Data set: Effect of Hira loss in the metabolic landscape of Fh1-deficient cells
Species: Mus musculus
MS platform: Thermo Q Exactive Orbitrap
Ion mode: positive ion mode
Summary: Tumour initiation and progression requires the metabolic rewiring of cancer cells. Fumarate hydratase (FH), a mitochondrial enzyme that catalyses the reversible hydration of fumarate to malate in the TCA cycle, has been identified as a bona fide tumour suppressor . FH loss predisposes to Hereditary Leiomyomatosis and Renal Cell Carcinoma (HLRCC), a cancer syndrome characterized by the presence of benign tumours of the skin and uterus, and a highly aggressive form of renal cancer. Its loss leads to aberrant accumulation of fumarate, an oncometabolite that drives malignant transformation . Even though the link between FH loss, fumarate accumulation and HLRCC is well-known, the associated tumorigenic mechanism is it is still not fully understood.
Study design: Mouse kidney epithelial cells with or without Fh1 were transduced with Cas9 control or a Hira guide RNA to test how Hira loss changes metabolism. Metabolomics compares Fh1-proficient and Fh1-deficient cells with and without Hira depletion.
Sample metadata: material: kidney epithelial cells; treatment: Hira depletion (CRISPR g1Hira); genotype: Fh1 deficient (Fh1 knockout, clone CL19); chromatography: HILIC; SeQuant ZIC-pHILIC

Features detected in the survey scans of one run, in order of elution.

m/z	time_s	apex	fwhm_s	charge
130.050	771	1.3e6	49	-
370.233	773	3.2e5	15	-
212.065	773	2.7e5	23	-
375.223	775	5.3e5	9	-
125.090	775	2.7e5	48	-
344.227	775	2.6e5	73	-
839.371	776	2.6e5	4	-
98.983	777	6.1e5	27	-
246.134	777	3.2e5	13	-
618.198	777	2.7e5	6	-
151.087	777	2.1e5	22	-
188.115	778	1.8e6	8	2
213.094	778	1.6e6	42	-
449.125	778	5.8e5	8	-
226.107	778	3.6e5	44	-
425.177	778	3.0e5	10	-
260.020	778	2.9e5	7	-
348.028	778	2.7e5	23	-
280.121	778	2.7e5	12	-
170.081	778	2.2e5	67	-
228.195	778	2.0e5	17	-
251.175	780	2.0e5	14	-
714.807	781	4.9e5	10	-
382.200	781	3.4e5	35	-
404.025	781	3.1e5	13	-
331.201	781	2.3e5	20	-
294.133	781	2.1e5	9	-
125.107	782	3.1e5	13	-
117.066	782	3.1e5	24	-
110.060	782	2.2e5	9	-
138.068	783	1.0e6	6	-
444.031	783	4.4e5	8	-
173.092	783	2.2e5	14	-
137.064	784	4.6e5	8	-
86.071	784	2.8e5	13	-
277.199	784	2.2e5	13	-
613.158	785	9.9e5	10	1
307.083	785	9.6e5	10	2
142.086	785	4.5e5	244	-
779.790	785	4.0e5	6	-
174.992	785	3.7e5	95	-
348.158	785	3.5e5	15	-
93.057	785	3.2e5	7	-
225.123	785	2.4e5	8	-
216.095	785	2.1e5	30	-
151.050	785	2.1e5	5	-
590.088	785	2.0e5	9	-
277.103	787	4.9e5	8	-
212.060	787	4.2e5	5	-
214.646	788	7.7e5	13	2
746.097	788	7.3e5	9	1
100.112	788	4.8e5	143	-
100.076	788	3.4e5	139	-
126.103	788	3.1e5	6	-
142.050	788	2.3e5	9	-
176.092	788	2.0e5	20	-
74.097	789	1.7e6	33	-
336.180	789	2.7e5	12	-
84.064	789	2.5e5	21	-
185.128	790	1.4e6	12	2
364.202	790	5.1e5	10	-
82.053	790	3.4e5	6	-
97.040	790	2.4e5	28	-
212.177	790	2.2e5	23	-
212.117	790	2.0e5	6	-
369.249	791	2.1e6	12	1
94.065	791	2.9e5	14	-
138.055	791	1.9e5	15	-
263.087	792	2.3e6	8	1
245.076	792	5.4e5	7	-
101.060	792	2.8e5	22	-
474.174	792	2.2e5	6	-
537.165	794	2.2e5	43	-
249.071	795	5.1e5	7	-
188.958	795	2.3e5	21	-
831.028	796	4.0e5	9	-
179.128	797	1.8e6	14	2
617.695	797	2.7e5	6	-
831.195	797	2.2e5	11	-
224.092	797	2.0e5	23	-
831.111	798	3.4e5	8	-
98.983	799	5.7e5	13	-
380.857	799	2.1e5	7	-
88.076	801	2.0e6	14	-
125.090	802	2.7e5	13	-
830.862	802	2.4e5	4	-
144.085	802	2.0e5	19	-
213.112	802	2.0e5	34	-
714.390	804	5.5e5	7	-
779.789	804	4.5e5	30	-
779.880	804	3.6e5	7	-
285.181	804	2.1e5	21	-
714.975	805	5.9e5	9	-
715.141	805	3.5e5	9	-
744.678	805	2.8e5	8	-
258.153	805	2.2e5	8	-
659.746	806	3.3e5	7	-
225.134	806	3.2e5	16	-
779.517	808	7.4e5	11	-
212.129	808	3.0e5	20	-
